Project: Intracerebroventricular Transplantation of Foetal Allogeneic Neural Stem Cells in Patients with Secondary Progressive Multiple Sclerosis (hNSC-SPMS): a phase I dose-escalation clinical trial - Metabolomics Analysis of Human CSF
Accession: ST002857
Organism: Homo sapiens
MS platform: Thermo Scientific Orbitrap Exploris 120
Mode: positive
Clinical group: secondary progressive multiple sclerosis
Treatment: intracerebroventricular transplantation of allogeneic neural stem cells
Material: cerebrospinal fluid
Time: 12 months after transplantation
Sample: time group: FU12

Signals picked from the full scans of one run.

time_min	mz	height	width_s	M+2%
0.73	279.0477	4.4e4	1	-
0.73	181.0719	3.6e5	3	-
0.73	376.7321	1.0e5	4	-
0.73	285.2424	8.3e4	8	-
0.73	388.7120	6.5e4	4	-
0.73	554.7986	6.1e4	2	-
0.73	610.7602	5.9e4	2	-
0.73	270.7976	5.7e4	3	-
0.73	575.1057	5.1e4	4	-
0.73	274.7918	4.0e4	4	-
0.74	441.1884	8.6e4	2	-
0.74	260.0531	5.7e4	1	-
0.74	220.1179	4.1e4	3	-
0.74	405.2385	1.2e5	66	-
0.74	265.9980	1.1e5	2	-
0.74	273.0969	8.8e4	65	-
0.74	275.1101	8.7e4	3	-
0.74	230.0213	5.7e4	2	-
0.75	239.1489	6.1e4	4	-
0.75	582.2075	4.8e4	4	-
0.75	477.1464	2.1e5	11	-
0.75	207.1103	8.0e4	2	-
0.76	185.1284	2.6e5	2	-
0.76	205.0971	1.0e5	5	-
0.76	188.0706	8.6e4	5	-
0.76	434.6907	7.0e4	5	-
0.76	488.6554	6.3e4	5	-
0.76	262.9201	4.2e4	1	-
0.77	147.0029	9.8e4	2	-
0.77	490.6524	7.4e4	5	-
0.77	204.9614	5.2e4	2	-
0.77	428.6995	6.0e4	5	-
0.77	548.6113	4.4e4	3	-
0.78	192.0243	4.5e4	4	-
0.79	125.0711	4.8e4	4	-
0.79	252.9721	4.3e4	3	-
0.79	258.9801	4.3e5	3	-
0.79	316.9388	2.0e5	3	-
0.79	318.9359	5.8e4	2	-
0.79	338.9210	5.5e4	3	-
0.79	374.8973	4.4e4	3	-
0.80	174.9567	9.1e4	10	-
0.80	149.9404	5.5e4	8	-
0.80	203.9747	4.4e4	7	-
0.80	324.7345	3.9e4	4	-
0.80	172.9563	3.2e5	9	-
0.80	174.9534	1.0e5	9	-
0.80	131.9299	6.0e4	10	-
0.81	94.0452	2.1e5	5	-
0.82	82.5372	6.7e5	7	-
0.82	105.5201	5.8e4	5	-
0.83	127.9794	4.9e4	5	-
0.83	143.0396	4.2e4	6	-
0.83	177.0083	4.2e4	5	-
0.84	175.9546	5.3e4	11	-
0.84	99.0138	9.6e4	8	-
0.84	158.9977	4.7e4	5	-
0.84	182.0291	3.9e4	5	-
0.84	186.0086	5.2e4	5	-
0.85	90.0085	6.4e4	6	-
0.85	106.5203	4.7e4	11	-
0.85	126.9717	1.2e5	5	-
0.85	191.9827	4.5e4	5	-
0.86	177.0394	4.8e4	4	-
0.86	190.9875	1.8e5	5	-
0.86	214.0035	6.7e4	6	-
0.86	164.9205	5.8e4	4	-
0.87	149.9560	8.5e4	4	-
0.87	162.9927	5.3e4	5	-
0.87	303.8837	4.6e4	4	-
0.87	142.9386	4.2e4	4	-
0.88	158.0029	1.1e5	6	-
0.89	217.0032	6.4e4	7	-
0.89	204.1230	4.5e5	1	-
0.89	158.9614	2.7e5	4	-
0.89	135.0030	1.3e5	6	-
0.89	186.9562	8.6e4	3	-
0.89	173.0420	2.8e5	1	-
0.89	211.0689	1.2e5	2	-
0.89	186.9926	9.1e4	16	-
0.89	115.0504	8.4e4	4	-
0.89	189.0870	7.2e4	2	-
0.89	299.0793	5.1e4	54	-
0.89	162.9674	4.8e4	16	-
0.90	230.9825	2.7e5	4	-
0.90	140.9872	2.6e5	4	-
0.90	206.0481	1.5e5	2	-
0.90	170.0326	5.2e4	1	-
0.90	233.9821	6.1e5	2	-
0.90	283.1400	1.8e5	1	-
0.90	275.0087	1.4e5	3	-
0.90	251.9927	1.2e5	2	-
0.91	175.0237	7.0e5	1	-
0.91	147.0288	6.9e5	1	-
0.91	193.0342	5.2e5	1	-
0.91	148.0427	4.9e5	1	-
0.91	212.0078	4.6e5	1	-
0.91	119.0857	3.6e5	8	-
0.91	429.0253	3.4e5	1	-
0.91	409.0195	3.3e5	1	-
0.91	204.0189	3.0e5	1	-
0.91	393.9829	3.0e5	1	-
0.91	166.0723	2.8e5	1	-
0.91	359.3157	2.8e5	62	-
0.91	229.1547	2.5e5	1	-
0.91	133.0319	2.4e5	1	-
0.91	145.5128	2.2e5	1	-
0.91	241.0795	1.9e5	1	-
0.91	304.1140	1.3e5	1	-
0.91	219.0975	1.3e5	1	-
0.91	157.0208	9.0e4	1	-
0.91	154.5181	8.6e4	1	-
0.91	163.1230	8.3e4	2	-
0.91	256.0302	7.8e4	1	-
0.91	149.0320	7.6e4	1	-
0.91	123.0554	7.4e4	2	-
0.91	279.2319	4.6e4	65	-
0.91	198.0373	4.0e4	1	-
0.91	369.1293	7.1e5	1	-
0.91	440.9809	5.8e5	1	-
0.91	157.0131	3.7e5	1	-
0.91	241.1547	3.7e5	2	-
0.91	374.1306	3.3e5	1	-
0.91	148.0968	2.7e5	2	-
0.91	313.0643	2.6e5	1	-
0.91	230.1863	2.5e5	1	-
0.91	139.0026	2.4e5	1	-
0.91	290.9785	2.3e5	1	-
0.91	291.9761	2.3e5	1	-
0.91	219.9665	2.2e5	2	-
0.91	291.0822	2.1e5	1	-
0.91	205.0287	1.9e5	2	-
0.91	291.9876	1.8e5	2	-
0.91	245.0768	1.7e5	1	-
0.91	307.0241	1.6e5	2	-
0.91	193.0971	1.4e5	1	-
0.91	415.9649	1.1e5	1	-
0.91	338.9857	1.1e5	1	-
0.91	291.9512	1.0e5	2	-
0.91	125.0711	9.9e4	1	-
0.91	137.5241	9.8e4	2	-
0.91	334.9656	9.7e4	2	-
0.91	261.0091	9.6e4	2	-
0.91	240.9872	9.4e4	2	-
0.91	328.9834	8.9e4	2	-
0.91	299.0618	8.7e4	58	-
0.91	285.9848	8.5e4	1	-
0.91	305.9673	8.5e4	1	-
0.91	174.0342	8.4e4	3	-
0.91	134.0449	8.4e4	1	-
0.91	205.9872	7.4e4	2	-
0.91	272.0078	7.1e4	1	-
0.91	459.9547	7.0e4	1	-
0.91	333.9821	6.8e4	2	-
0.91	423.0083	6.1e4	1	-
0.91	107.0399	6.0e4	2	-
0.91	281.9224	5.4e4	2	-
0.91	460.9628	5.3e4	1	-
0.91	112.0395	5.1e4	2	-
0.91	224.0670	4.8e4	60	-
0.91	78.9990	4.8e4	11	-
0.91	143.0816	4.5e4	4	-
0.91	202.1187	4.5e4	1	-
0.91	102.0915	4.3e4	3	-
0.91	155.1067	4.2e4	9	-
0.92	236.9982	6.7e5	2	-
0.92	313.2738	6.4e5	66	-
0.92	141.9586	4.0e5	55	-
0.92	391.1111	2.9e5	1	-
0.92	113.0347	2.6e5	1	-
0.92	178.0995	2.4e5	1	-
0.92	152.0473	2.0e5	11	-
0.92	261.1445	2.0e5	1	-
0.92	275.1237	1.6e5	1	-
0.92	389.1119	1.2e5	66	-
0.92	224.1281	1.1e5	6	-
0.92	201.9558	1.1e5	2	-
0.92	224.0632	9.7e4	67	-
0.92	353.2663	8.7e4	17	-
0.92	99.0443	8.2e4	13	-
0.92	495.9316	8.1e4	1	-
0.92	272.0200	6.9e4	1	-
0.92	98.0601	6.8e4	1	-
0.92	252.9721	6.7e4	2	-
0.92	476.3220	6.2e4	9	-
0.92	286.9832	5.3e4	1	-
0.92	133.0496	4.8e4	15	-
0.92	156.1019	4.4e4	2	-
0.92	84.0445	5.7e5	2	-
0.92	96.0446	4.5e5	1	-
0.92	127.0391	4.2e5	66	-
0.92	74.0600	4.0e5	2	-
0.92	121.0649	3.9e5	53	-
0.92	136.0758	3.8e5	1	-
0.92	297.0825	3.3e5	65	-
0.92	199.0842	2.7e5	2	-
0.92	361.2222	2.5e5	66	-
0.92	519.1391	2.4e5	67	-
0.92	283.2632	1.8e5	58	-
0.92	137.9876	1.7e5	12	-
